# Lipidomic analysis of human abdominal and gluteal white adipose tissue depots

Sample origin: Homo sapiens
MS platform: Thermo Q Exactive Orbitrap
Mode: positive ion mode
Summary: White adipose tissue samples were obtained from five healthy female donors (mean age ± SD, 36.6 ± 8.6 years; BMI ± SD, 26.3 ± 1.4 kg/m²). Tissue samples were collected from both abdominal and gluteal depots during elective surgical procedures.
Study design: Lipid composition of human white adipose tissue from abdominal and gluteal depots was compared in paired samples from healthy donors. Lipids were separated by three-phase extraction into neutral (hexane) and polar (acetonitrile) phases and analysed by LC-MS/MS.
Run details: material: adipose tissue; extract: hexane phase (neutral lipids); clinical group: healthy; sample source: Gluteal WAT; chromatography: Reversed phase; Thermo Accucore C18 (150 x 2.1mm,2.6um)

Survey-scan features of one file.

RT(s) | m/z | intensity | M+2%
99 | 313.1440 | 1.5e6 | -
99 | 335.1259 | 1.4e6 | -
99 | 351.1000 | 7.6e5 | -
99 | 302.3059 | 6.3e5 | -
99 | 624.4431 | 6.0e4 | -
99 | 340.8643 | 6.0e4 | -
102 | 269.2481 | 3.2e5 | -
102 | 724.5145 | 6.7e4 | -
102 | 837.7751 | 6.2e4 | -
102 | 367.8834 | 3.8e4 | -
107 | 267.1726 | 1.2e6 | -
107 | 385.8129 | 6.0e4 | -
110 | 324.2175 | 1.9e6 | -
110 | 317.1156 | 9.3e5 | -
110 | 253.1440 | 1.1e5 | -
110 | 389.1126 | 8.7e4 | -
110 | 297.0832 | 6.3e4 | -
110 | 602.9318 | 5.1e4 | -
110 | 753.5359 | 4.9e4 | -
110 | 492.8665 | 4.4e4 | -
113 | 444.3099 | 3.9e5 | -
113 | 421.2337 | 3.4e5 | -
113 | 273.1855 | 1.2e5 | -
113 | 532.3859 | 8.2e4 | -
113 | 411.0948 | 6.4e4 | -
113 | 697.5828 | 3.7e4 | -
115 | 257.1752 | 5.3e4 | -
115 | 652.4130 | 4.5e4 | -
115 | 340.2844 | 3.8e4 | -
118 | 386.2903 | 7.7e4 | -
118 | 400.3065 | 7.7e4 | -
118 | 363.8711 | 6.1e4 | -
118 | 536.8929 | 5.5e4 | -
118 | 470.8534 | 4.6e4 | -
118 | 738.6615 | 4.6e4 | -
118 | 762.6262 | 4.3e4 | -
121 | 688.5227 | 1.1e5 | -
121 | 444.3327 | 8.5e4 | -
121 | 861.5996 | 6.9e4 | -
121 | 323.9322 | 4.3e4 | -
121 | 810.7190 | 4.2e4 | -
121 | 549.3813 | 3.8e4 | -
123 | 728.5174 | 6.9e5 | -
123 | 553.4155 | 4.8e5 | -
123 | 644.4954 | 1.8e5 | -
123 | 311.8691 | 7.8e4 | -
123 | 356.2788 | 7.0e4 | -
123 | 294.2151 | 5.2e4 | -
126 | 600.4691 | 2.9e5 | -
126 | 598.4456 | 1.1e5 | -
126 | 418.8809 | 9.4e4 | -
126 | 722.5066 | 9.1e4 | -
129 | 678.4801 | 2.1e5 | -
129 | 308.2801 | 6.6e4 | -
129 | 766.6204 | 5.2e4 | -
129 | 342.2643 | 3.9e4 | -
131 | 556.4431 | 4.4e5 | -
131 | 634.4541 | 4.1e5 | -
131 | 340.2490 | 1.2e5 | -
131 | 367.2485 | 5.2e4 | -
134 | 590.4278 | 8.7e5 | 8
134 | 512.4170 | 7.0e5 | -
134 | 362.8664 | 1.2e5 | -
134 | 279.1961 | 8.8e4 | -
134 | 730.5236 | 7.8e4 | -
134 | 780.6358 | 5.7e4 | -
137 | 468.3907 | 1.0e6 | -
137 | 425.2155 | 8.1e5 | -
137 | 403.2336 | 7.8e5 | -
137 | 448.2918 | 4.9e5 | -
137 | 325.2377 | 7.5e4 | -
137 | 376.3251 | 5.4e4 | -
137 | 703.5407 | 4.4e4 | -
139 | 369.2643 | 9.8e4 | -
139 | 377.3103 | 6.6e4 | -
139 | 486.8686 | 6.1e4 | -
139 | 682.5631 | 5.9e4 | -
139 | 258.2434 | 5.7e4 | -
139 | 774.5503 | 5.6e4 | -
142 | 424.3641 | 1.3e6 | -
142 | 323.2222 | 2.0e5 | -
142 | 305.9127 | 1.6e5 | -
142 | 287.2223 | 1.4e5 | -
142 | 554.4191 | 9.1e4 | -
142 | 776.6416 | 5.8e4 | -
142 | 545.4620 | 5.7e4 | -
142 | 793.6761 | 5.3e4 | -
142 | 404.3380 | 4.8e4 | -
142 | 552.3954 | 4.5e4 | -
145 | 552.4120 | 1.5e6 | -
145 | 596.4383 | 1.5e6 | -
145 | 508.3858 | 1.4e6 | 6
145 | 464.3594 | 1.2e6 | -
145 | 772.5437 | 4.5e5 | -
145 | 363.3110 | 2.6e5 | -
145 | 486.3799 | 2.3e5 | -
145 | 441.3220 | 2.1e5 | -
145 | 294.8790 | 1.4e5 | -
145 | 686.4971 | 9.0e4 | -
145 | 888.7661 | 6.2e4 | -
